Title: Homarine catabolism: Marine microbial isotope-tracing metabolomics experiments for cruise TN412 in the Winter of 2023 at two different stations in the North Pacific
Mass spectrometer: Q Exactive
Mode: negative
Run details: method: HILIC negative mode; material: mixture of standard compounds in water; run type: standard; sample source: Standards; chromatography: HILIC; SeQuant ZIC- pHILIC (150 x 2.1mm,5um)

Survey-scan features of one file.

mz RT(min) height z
173.046 21.89 1.4e5 -
134.071 21.89 1.3e5 -
173.083 21.89 1.3e5 -
190.073 21.89 1.3e5 -
161.083 21.89 9.1e4 -
228.089 21.89 8.0e4 -
230.105 21.89 7.6e4 -
143.035 21.89 7.2e4 -
94.040 21.89 7.0e4 -
203.057 21.89 7.0e4 -
185.083 21.89 6.9e4 -
183.067 21.89 6.6e4 -
225.089 21.89 5.7e4 -
185.046 21.89 5.6e4 -
112.051 21.89 5.5e4 -
190.062 21.89 5.2e4 -
123.067 21.89 5.0e4 -
147.056 21.89 4.8e4 -
90.009 21.91 3.5e5 -
133.040 21.91 2.0e5 -
202.073 21.91 1.9e5 -
89.013 21.91 1.8e5 -
158.035 21.91 7.6e4 -
158.072 21.91 6.8e4 -
117.020 21.91 6.5e4 -
200.057 21.91 5.9e4 -
164.065 21.91 5.8e4 -
95.060 21.91 5.4e4 -
93.045 21.91 4.9e4 -
131.043 21.91 4.7e4 -
148.062 21.91 4.4e4 -
226.073 21.94 5.8e4 -
165.041 21.96 5.7e4 -
96.969 21.99 5.8e4 -
129.055 22.00 4.4e4 -
61.001 22.03 2.2e5 -
263.912 22.05 4.8e4 -
97.003 22.14 5.4e4 -
61.027 22.16 5.9e4 -
166.952 22.16 4.7e4 -
188.954 22.20 5.0e4 -
228.933 22.23 5.9e4 -
116.927 22.25 4.9e5 -
101.023 22.25 4.6e5 -
61.036 22.25 6.7e4 -
241.923 22.25 6.0e4 -
61.002 22.36 2.1e5 -
164.939 22.36 5.3e4 -
262.912 22.36 4.4e4 -
108.032 22.36 4.4e4 -
207.953 22.37 6.4e4 -
180.958 22.37 4.4e4 -
99.019 22.42 2.6e5 -
94.979 22.43 4.2e5 -
144.056 22.43 2.8e5 -
61.036 22.43 9.8e4 -
263.912 22.43 6.5e4 -
102.055 22.43 4.8e4 -
186.067 22.43 4.6e4 -
208.950 22.48 8.6e4 -
91.021 22.50 1.7e5 -
190.081 22.50 4.5e4 -
200.094 22.51 1.2e5 -
188.094 22.51 4.5e4 -
186.078 22.53 3.1e5 1
114.019 22.53 2.0e5 -
61.027 22.53 9.3e4 -
180.957 22.53 5.5e4 -
143.045 22.53 5.4e4 -
150.049 22.53 4.5e4 -
61.017 22.54 3.4e5 -
122.054 22.54 5.9e4 -
234.100 22.54 5.7e4 -
77.013 22.54 5.5e4 -
221.068 22.54 4.7e4 -
80.024 22.54 4.6e4 -
166.952 22.54 4.6e4 -
61.017 22.56 2.5e5 -
211.912 22.56 4.4e4 -
124.059 22.57 4.5e4 -
107.037 22.59 1.3e5 -
215.068 22.59 5.8e4 -
124.039 22.59 4.7e4 -
170.046 22.60 6.8e4 -
212.132 22.62 4.5e4 -
113.035 22.64 2.8e5 -
147.056 22.64 1.5e5 -
210.078 22.64 1.1e5 -
225.089 22.64 8.9e4 -
141.020 22.64 6.8e4 -
131.060 22.64 6.2e4 -
112.014 22.64 5.8e4 -
253.084 22.64 5.5e4 -
117.020 22.65 2.0e5 -
188.057 22.65 1.7e5 -
185.083 22.65 1.3e5 -
144.019 22.65 6.9e4 -
256.084 22.65 5.2e4 -
133.040 22.67 3.8e5 -
173.083 22.67 2.1e5 -
